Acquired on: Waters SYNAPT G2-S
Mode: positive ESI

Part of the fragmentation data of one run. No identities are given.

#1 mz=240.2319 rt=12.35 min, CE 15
240.232 100
138.951 89
222.178 86
187.110 45
162.988 43
181.084 43
183.111 40
225.129 38
146.069 35
185.105 35

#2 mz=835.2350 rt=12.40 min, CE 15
355.068 100
281.050 95
283.050 71
356.071 66
221.084 64
357.062 49
835.234 46
282.049 46
267.003 43
358.062 22

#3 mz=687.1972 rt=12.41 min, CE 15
341.018 100
343.017 66
222.083 42
342.015 38
281.049 30
431.083 29
207.031 25
342.021 22
687.194 21
358.062 18

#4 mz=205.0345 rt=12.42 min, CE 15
192.138 100
193.149 42
177.113 42
193.143 41
178.123 38
182.021 14
134.985 12
162.095 12
136.972 11
163.097 11

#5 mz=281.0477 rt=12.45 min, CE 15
198.918 100
216.927 30
222.935 29
250.969 24
255.228 24
199.918 21
210.059 20
180.902 20
182.922 19
102.134 19

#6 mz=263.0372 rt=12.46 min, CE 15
115.876 100
111.079 98
149.068 98
161.069 95
164.109 93
244.124 86
177.102 78
154.121 71
245.166 69
223.098 66

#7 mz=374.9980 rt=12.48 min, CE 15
184.108 100
341.024 97
356.077 83
218.859 73
162.088 71
206.139 71
318.156 71
286.163 68
319.205 63
131.072 62

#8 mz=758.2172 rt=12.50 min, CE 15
281.050 100
341.016 45
282.051 39
221.084 28
147.067 28
207.031 27
415.034 19
326.964 16
355.067 16
758.216 16

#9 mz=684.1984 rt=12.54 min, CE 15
341.015 100
429.086 35
221.085 34
355.069 31
266.999 29
207.032 27
281.051 25
343.016 24
430.087 24
684.199 19

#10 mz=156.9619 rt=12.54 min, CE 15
139.034 100
129.069 67
145.077 53
127.015 51
105.072 49
104.943 41

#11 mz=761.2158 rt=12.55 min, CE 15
282.051 100
283.049 90
281.050 85
147.066 39
761.207 38
342.018 33
341.015 33
343.015 31
417.032 29
431.086 26

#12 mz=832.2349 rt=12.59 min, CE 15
355.069 100
281.050 71
221.085 44
356.071 36
266.998 32
341.017 25
282.050 19
357.066 18
415.035 16
400.984 15

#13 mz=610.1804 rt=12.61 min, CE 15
266.997 100
355.069 99
356.068 57
221.084 57
281.046 54
357.066 45
281.055 24
400.975 23
147.068 21
267.999 21

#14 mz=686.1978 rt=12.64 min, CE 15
342.018 100
221.085 58
355.068 56
341.020 54
343.013 50
430.087 50
281.052 47
266.999 42
342.012 41
207.029 38

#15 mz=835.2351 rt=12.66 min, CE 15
221.085 100
357.063 99
356.068 81
281.049 70
283.046 57
358.067 56
355.072 53
282.049 52
835.237 48
266.997 47

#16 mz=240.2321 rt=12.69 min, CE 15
126.090 100
162.991 84
122.072 74
156.960 63
103.053 51
106.067 48
127.047 47
124.955 45
154.036 44
172.059 44

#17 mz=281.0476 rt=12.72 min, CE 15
198.920 100
249.991 32
180.910 26
250.963 25
248.990 24
159.841 23
200.915 22
181.020 22
156.077 21
217.929 21

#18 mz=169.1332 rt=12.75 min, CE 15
138.950 100
106.065 72
136.115 50
152.968 45
128.060 37
156.960 32
129.067 29
169.134 26

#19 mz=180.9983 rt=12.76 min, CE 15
156.960 100
104.049 97
138.951 90
153.089 56
165.138 56
155.117 48
136.099 47
125.103 44
166.125 44
148.078 35

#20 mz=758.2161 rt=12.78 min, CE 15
281.050 100
341.017 44
221.084 33
282.050 31
342.019 23
207.032 20
326.965 20
147.065 18
355.069 16
283.047 16

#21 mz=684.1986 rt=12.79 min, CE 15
341.017 100
429.090 59
221.083 54
207.031 45
355.067 38
281.051 32
342.014 30
266.997 28
429.080 24
147.067 21

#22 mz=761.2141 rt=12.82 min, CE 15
283.047 100
281.051 78
282.052 77
147.065 57
430.085 47
431.085 44
343.014 35
341.012 27
328.965 27
207.032 26

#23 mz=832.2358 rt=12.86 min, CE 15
355.068 100
221.084 48
266.998 43
281.053 41
281.047 36
356.068 27
341.017 23
282.052 23
147.065 20
357.067 19

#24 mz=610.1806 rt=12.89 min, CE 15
355.068 100
221.086 94
266.996 89
281.051 88
356.068 64
147.065 52
268.995 48
400.983 46
268.000 42
282.049 34

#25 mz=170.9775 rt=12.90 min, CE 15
138.953 100
156.961 47
157.962 35
127.058 31
156.977 20
137.969 17
111.093 16
138.078 16
119.084 13
144.063 10

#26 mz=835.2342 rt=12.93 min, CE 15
357.062 100
356.069 97
281.047 57
341.017 53
282.053 46
355.072 42
283.050 40
355.062 39
281.053 31
342.015 31

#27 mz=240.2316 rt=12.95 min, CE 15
240.232 100
116.053 32
105.945 29
121.100 26
225.069 26
119.089 25
223.176 25
190.057 23
120.940 22
138.055 22

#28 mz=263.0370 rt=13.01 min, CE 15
139.125 100
180.101 89
165.135 82
116.063 78
159.119 67
163.091 65
190.093 62
185.805 60
138.054 58
165.129 58

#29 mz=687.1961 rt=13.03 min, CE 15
343.016 100
342.021 70
431.081 62
430.087 48
147.064 43
342.013 39
429.083 37
207.030 36
267.996 31
355.069 31

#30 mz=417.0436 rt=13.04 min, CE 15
326.967 100
357.178 95
313.227 86
286.175 84
328.957 82
400.976 76
214.253 74
149.022 72
157.099 69
386.954 69

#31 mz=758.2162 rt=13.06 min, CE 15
281.051 100
341.016 43
282.051 25
221.083 19
207.032 18
147.065 16
355.068 16
503.106 14
415.036 12
266.999 10

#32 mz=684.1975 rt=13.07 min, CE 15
341.016 100
429.086 46
221.084 38
342.017 37
355.069 35
207.032 30
266.999 27
147.066 27
430.084 24
281.048 22

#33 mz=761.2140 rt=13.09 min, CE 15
281.050 100
282.050 89
221.082 52
341.017 44
283.051 36
207.031 28
342.023 28
284.051 27
222.083 21
761.218 21

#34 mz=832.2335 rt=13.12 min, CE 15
355.067 100
281.049 63
221.084 54
356.068 35
266.997 26
341.015 24
282.051 21
147.066 19
415.036 16
832.243 15

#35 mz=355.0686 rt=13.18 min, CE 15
178.964 100
238.998 92
339.094 92
225.935 80
237.294 74
195.110 66
341.022 63
246.183 59
297.919 57
217.085 54

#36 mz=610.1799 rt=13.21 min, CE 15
267.000 100
355.068 88
356.067 85
221.082 74
281.053 59
357.063 28
400.986 25
283.050 25
266.017 19
268.002 18

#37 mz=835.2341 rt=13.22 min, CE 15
281.048 100
357.066 91
355.069 89
283.048 81
356.072 80
221.083 63
282.049 48
266.997 46
417.035 41
835.238 41

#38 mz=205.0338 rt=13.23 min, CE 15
192.138 100
193.150 35
178.121 23
177.116 20
162.093 20
178.125 16
162.984 12
176.105 11
136.076 11
149.111 11

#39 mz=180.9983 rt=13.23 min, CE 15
122.958 100
165.140 98
137.070 91
111.081 89
149.005 80
119.056 78
174.080 76
119.085 74
166.149 72
123.044 70

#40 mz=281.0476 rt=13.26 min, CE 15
198.916 100
198.921 33
199.915 26
170.218 18
202.997 16
166.926 15
186.903 15
216.929 15
222.932 14
281.046 14

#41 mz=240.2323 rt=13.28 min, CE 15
240.229 100
117.983 81
148.992 52
214.109 48
184.178 47
179.120 44
196.103 43
127.058 40
151.056 40
212.140 39

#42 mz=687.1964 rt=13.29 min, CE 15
343.013 100
431.085 95
342.019 76
207.031 68
341.018 58
432.085 48
430.085 45
355.066 41
283.047 39
357.062 39

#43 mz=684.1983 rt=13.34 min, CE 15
341.016 100
221.085 46
429.086 43
266.997 40
355.068 39
207.032 37
147.066 29
430.087 29
342.017 24
281.051 23

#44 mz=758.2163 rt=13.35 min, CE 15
281.050 100
341.016 49
282.052 30
147.065 28
221.083 25
355.067 24
207.031 20
326.965 20
283.048 18
415.036 16

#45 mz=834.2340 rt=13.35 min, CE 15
355.068 100
281.050 74
266.997 62
221.085 58
282.049 56
357.068 45
356.065 42
834.234 32
207.031 32
147.065 30

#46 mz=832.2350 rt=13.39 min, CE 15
355.067 100
356.069 51
221.085 45
281.047 32
281.053 27
147.065 22
341.014 18
282.047 16
832.229 14
415.038 13

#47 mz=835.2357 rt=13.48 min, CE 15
221.084 100
355.067 88
281.049 84
357.063 83
283.046 55
266.998 46
282.053 39
341.018 31
357.073 27
801.901 26

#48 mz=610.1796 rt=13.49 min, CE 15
266.998 100
355.066 87
281.051 53
221.083 35
147.065 27
356.064 24
326.965 19
223.080 17
357.066 13
610.187 13

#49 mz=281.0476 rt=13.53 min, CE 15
198.917 100
234.117 20
216.926 20
180.904 18
248.990 18
216.931 16
246.070 16
178.869 15
146.041 14
199.918 14

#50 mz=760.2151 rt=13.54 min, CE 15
281.050 100
282.050 85
341.014 47
342.016 45
283.047 35
760.223 34
221.083 33
147.064 29
326.966 26
207.031 25

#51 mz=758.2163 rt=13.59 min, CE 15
281.050 100
341.016 36
355.067 25
147.066 23
282.051 22
221.084 22
415.031 17
207.029 17
283.048 17
503.105 16

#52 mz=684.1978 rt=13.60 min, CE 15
341.017 100
429.084 46
342.017 44
266.997 35
221.084 27
355.068 25
207.031 23
281.051 22
147.067 17
221.080 15

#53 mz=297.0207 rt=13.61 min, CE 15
198.918 100
278.170 27
265.023 24
205.017 23
290.839 18
267.131 17
267.016 16
126.050 15
216.925 15
248.986 15

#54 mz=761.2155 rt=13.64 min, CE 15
281.050 100
283.047 88
282.054 38
147.065 36
282.047 36
505.102 31
221.087 29
223.079 26
207.033 25
341.014 21

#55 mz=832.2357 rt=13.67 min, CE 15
355.069 100
281.050 92
221.084 62
356.070 47
341.018 40
266.998 39
282.051 32
147.066 30
355.062 24
429.085 18

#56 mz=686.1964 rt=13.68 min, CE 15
342.018 100
341.016 99
343.012 62
207.031 40
266.999 37
344.014 37
208.032 32
281.048 31
150.046 29
431.088 28

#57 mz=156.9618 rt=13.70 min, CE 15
143.068 100
139.030 56
116.045 54
110.073 39
115.056 28
118.118 28

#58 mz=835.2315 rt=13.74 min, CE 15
281.052 100
357.068 86
356.068 67
355.067 65
221.081 36
343.012 30
730.689 27
417.031 26
268.000 24
223.082 23

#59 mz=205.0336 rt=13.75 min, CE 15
192.140 100
178.121 88
193.149 44
193.142 43
192.135 34
177.114 28
162.092 20
178.149 17
159.985 16
165.113 16

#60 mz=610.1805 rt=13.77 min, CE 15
355.069 100
266.999 95
356.070 78
281.049 60
147.068 41
355.062 39
283.050 37
222.081 34
267.999 34
357.064 33

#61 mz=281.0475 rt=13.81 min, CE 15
198.918 100
123.001 23
270.764 22
216.930 22
250.967 21
265.018 20
199.918 16
188.138 11
130.957 11
281.045 10

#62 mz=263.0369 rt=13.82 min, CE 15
135.101 100
179.088 91
217.064 87
118.101 82
158.093 71
261.309 71
147.055 65
194.192 55
167.101 53
246.181 53

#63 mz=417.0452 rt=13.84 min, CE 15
400.985 100
119.087 88
329.958 63
326.966 60
336.864 48
110.075 47
300.922 39
260.884 37
372.953 37
384.941 36

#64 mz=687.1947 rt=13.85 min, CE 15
341.019 100
343.019 71
431.088 65
431.077 58
355.065 57
344.013 48
342.019 40
147.065 36
267.001 28
429.086 24

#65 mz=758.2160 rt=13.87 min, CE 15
281.050 100
341.016 44
221.084 36
282.050 29
147.065 23
283.049 21
758.217 19
326.966 18
207.032 17
503.106 15

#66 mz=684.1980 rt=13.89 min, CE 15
341.017 100
221.085 67
429.087 57
342.017 40
207.032 38
355.067 38
430.087 35
324.985 32
281.047 25
343.017 24

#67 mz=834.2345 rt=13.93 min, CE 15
355.068 100
221.083 53
281.051 46
283.049 31
357.071 23
356.074 22
282.049 21
341.019 21
266.998 21
834.233 20

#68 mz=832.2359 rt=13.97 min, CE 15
281.051 100
221.084 82
355.066 72
355.073 61
356.069 59
266.998 46
207.034 33
357.070 31
341.018 28
326.966 22

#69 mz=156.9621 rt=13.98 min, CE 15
110.070 100
122.954 100
129.070 76
138.952 51
156.962 49
140.948 47
141.069 45
130.067 31

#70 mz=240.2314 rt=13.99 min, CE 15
138.951 100
184.109 82
185.091 75
158.094 66
190.994 51
224.967 51
227.117 40
126.093 39
201.114 39
206.999 38

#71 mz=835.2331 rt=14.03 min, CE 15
355.067 100
357.065 90
281.051 81
266.999 43
355.073 42
282.050 37
358.070 36
221.086 35
283.047 30
267.997 29

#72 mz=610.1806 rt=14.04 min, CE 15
355.070 100
266.998 85
281.051 71
147.066 47
356.070 44
221.085 38
282.054 36
357.067 35
400.979 29
221.079 25

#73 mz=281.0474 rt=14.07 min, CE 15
198.918 100
248.987 25
265.022 18
199.922 15
167.908 14
180.904 14
205.086 14
270.326 11
204.135 10
257.019 10

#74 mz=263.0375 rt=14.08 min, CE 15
162.055 100
206.118 87
203.153 84
209.146 80
250.977 73
122.084 71
245.872 67
248.993 67
215.150 66
106.067 62

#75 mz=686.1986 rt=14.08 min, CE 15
342.014 100
341.017 87
267.000 74
357.067 66
207.033 63
343.017 54
430.092 46
431.081 45
281.050 43
429.089 35

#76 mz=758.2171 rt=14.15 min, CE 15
281.049 100
341.016 58
221.084 28
282.050 28
355.068 23
207.031 21
342.016 17
415.037 17
147.065 16
429.089 15

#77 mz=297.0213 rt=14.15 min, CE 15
198.921 100
281.050 43
265.025 22
240.232 22
144.080 21
252.194 21
192.098 19
247.246 18
197.061 17
226.932 17

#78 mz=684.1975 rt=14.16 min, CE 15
341.018 100
429.085 54
207.032 33
221.085 33
266.997 31
338.708 30
355.064 23
147.066 22
342.018 22
324.984 20

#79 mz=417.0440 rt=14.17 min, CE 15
385.961 100
328.963 77
400.979 66
260.882 59
327.971 56
326.964 55
327.978 55
308.214 54
335.683 53
385.250 53

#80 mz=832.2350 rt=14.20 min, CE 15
355.070 100
281.051 58
221.084 44
356.072 28
267.000 22
357.068 21
147.066 20
282.052 20
356.063 17
832.234 17

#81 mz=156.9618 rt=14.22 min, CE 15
138.953 100
115.057 60
116.059 48
142.078 40
127.057 37
103.055 33
131.882 30

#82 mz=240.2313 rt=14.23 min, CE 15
240.232 100
162.989 33
176.148 32
138.952 31
122.957 26
156.960 20
223.064 20
133.111 19
157.200 18
118.066 18

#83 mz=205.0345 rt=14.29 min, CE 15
192.138 100
193.147 55
178.123 30
199.089 21
188.080 16
123.071 12
179.123 11
133.054 11
177.119 9
130.076 9

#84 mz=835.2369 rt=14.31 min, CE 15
357.067 100
355.071 89
281.049 71
282.051 62
356.067 48
207.034 48
341.018 38
268.999 32
207.027 30
831.877 28

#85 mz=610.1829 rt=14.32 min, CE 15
355.069 100
266.998 79
221.083 31
356.073 30
281.051 25
400.982 23
356.064 19
267.999 14
401.985 12
357.062 12

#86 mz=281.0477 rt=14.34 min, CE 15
198.919 100
198.914 39
183.197 26
202.051 26
250.964 24
180.908 22
225.087 20
263.032 19
215.992 18
184.088 16

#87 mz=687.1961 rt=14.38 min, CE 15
341.019 100
343.014 87
431.084 60
221.084 57
207.034 56
209.032 42
342.018 29
358.069 27
267.000 25
342.008 25

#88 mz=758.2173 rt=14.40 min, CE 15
281.050 100
341.019 41
207.032 31
221.085 29
147.065 26
355.070 23
415.034 20
758.212 18
326.965 18
282.051 16

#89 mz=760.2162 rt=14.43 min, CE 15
281.050 100
282.052 56
221.086 36
147.066 29
341.014 28
760.218 28
283.047 23
342.019 22
207.031 22
149.045 22

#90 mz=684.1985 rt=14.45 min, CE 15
341.016 100
429.086 76
355.068 65
221.084 60
207.032 48
342.015 44
266.997 41
324.987 26
430.086 25
356.071 24

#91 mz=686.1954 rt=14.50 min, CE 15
221.084 100
266.999 81
343.010 78
342.021 63
341.016 62
356.069 46
343.021 44
207.033 39
430.090 37
431.081 35

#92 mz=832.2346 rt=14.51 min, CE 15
355.069 100
281.050 58
291.811 44
356.069 30
341.016 29
221.083 25
267.000 20
147.066 17
282.052 16
832.241 16

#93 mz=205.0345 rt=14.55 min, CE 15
192.139 100
193.145 58
178.123 26
173.875 22
163.102 16
176.107 16
141.036 12
122.956 9
149.027 9
148.076 8

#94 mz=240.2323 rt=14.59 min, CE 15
138.952 100
146.096 89
152.073 89
156.963 85
240.235 68
157.962 65
122.976 55
125.033 55
177.005 54
143.085 45

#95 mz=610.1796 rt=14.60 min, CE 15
266.998 100
355.068 74
357.066 51
221.084 50
356.068 49
149.045 39
326.964 33
147.066 28
281.051 23
610.186 22

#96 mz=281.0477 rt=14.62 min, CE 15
198.919 100
263.034 39
216.928 34
128.063 16
199.918 16
234.991 16
252.116 15
191.002 14
202.050 14
203.014 14

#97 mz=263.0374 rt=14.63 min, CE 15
190.159 100
122.068 71
229.056 65
122.990 63
220.914 55
149.109 45
213.037 45
164.984 44
247.139 43
223.124 33

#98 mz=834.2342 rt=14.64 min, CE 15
266.999 100
357.062 87
355.069 82
282.051 80
341.015 67
221.085 66
356.073 60
281.048 57
281.053 54
147.065 54

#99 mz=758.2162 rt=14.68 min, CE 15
281.050 100
341.018 42
282.051 32
147.065 30
221.083 28
207.032 22
415.033 18
503.107 15
429.085 14
326.966 13

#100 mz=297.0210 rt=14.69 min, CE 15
198.922 100
281.050 88
178.101 86
132.070 75
248.990 69
189.918 64
252.199 55
263.185 51
271.227 51
161.063 49

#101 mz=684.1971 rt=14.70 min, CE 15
341.017 100
429.083 66
342.017 56
221.084 47
355.070 37
266.999 35
430.086 33
207.033 32
281.051 32
343.017 24

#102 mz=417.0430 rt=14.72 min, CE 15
248.931 100
149.021 82
154.119 81
200.923 78
171.106 66
283.263 65
155.091 62
197.129 61
326.954 58
270.210 55

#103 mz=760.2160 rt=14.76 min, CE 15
281.049 100
282.047 54
147.065 51
341.017 46
221.082 43
283.049 39
342.019 35
207.031 26
417.034 22
504.101 20

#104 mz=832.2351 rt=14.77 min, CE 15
281.051 100
355.070 87
221.084 60
207.032 34
282.050 30
832.232 29
355.062 29
267.001 21
356.067 20
357.064 19

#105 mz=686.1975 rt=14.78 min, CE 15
342.015 100
341.017 99
343.019 71
221.084 59
207.032 55
355.070 48
430.091 48
343.007 36
429.086 31
267.000 31

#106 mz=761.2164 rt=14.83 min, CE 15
281.052 100
283.047 34
221.084 27
282.048 23
343.024 23
223.081 21
282.056 20
341.015 20
328.961 18
657.271 17

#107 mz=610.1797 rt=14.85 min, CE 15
266.999 100
355.067 86
281.049 42
356.072 42
221.085 39
147.066 28
400.978 23
267.999 17
326.965 17
222.083 12

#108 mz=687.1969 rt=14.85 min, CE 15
343.014 100
221.086 46
344.014 42
283.049 34
357.063 33
342.021 31
207.033 31
341.015 29
268.998 29
431.086 28

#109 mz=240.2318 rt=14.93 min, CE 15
240.229 100
108.083 91
184.099 81
177.102 74
155.061 72
138.949 68
159.047 65
182.989 61
223.218 59
156.856 57

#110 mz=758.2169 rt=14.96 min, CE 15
281.050 100
341.017 50
221.084 28
326.966 22
282.051 22
147.066 20
207.032 19
342.017 19
429.085 18
355.068 15

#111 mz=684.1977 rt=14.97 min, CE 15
341.016 100
429.088 58
342.018 36
221.084 35
207.032 30
355.066 28
266.998 28
147.066 24
281.051 23
430.088 19

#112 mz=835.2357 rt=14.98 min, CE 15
355.069 100
221.085 91
357.066 85
281.049 61
356.066 60
283.045 47
356.077 45
835.242 36
266.996 25
147.064 24

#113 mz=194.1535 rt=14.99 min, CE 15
138.951 100
156.962 43
135.044 8
165.103 8
174.969 8
136.969 7
106.958 5
179.159 5
137.116 5
177.108 5

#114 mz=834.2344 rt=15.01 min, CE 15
355.068 100
281.049 73
221.085 64
356.069 51
282.051 28
357.062 25
147.066 24
834.238 22
267.000 20
283.044 18

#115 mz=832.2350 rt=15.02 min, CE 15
355.069 100
281.050 94
221.084 48
356.069 41
266.997 32
282.052 28
147.066 21
357.068 20
222.083 18
341.019 17

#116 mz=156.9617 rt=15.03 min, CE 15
110.952 100
145.093 55

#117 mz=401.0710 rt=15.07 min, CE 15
383.059 100
141.068 86
135.068 80
196.940 77
205.054 74
147.079 69
367.222 66
262.875 60
362.329 59
399.136 59

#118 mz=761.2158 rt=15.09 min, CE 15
283.047 100
281.051 94
343.013 49
282.050 48
221.083 32
341.016 30
147.065 29
342.017 29
284.047 25
207.032 23
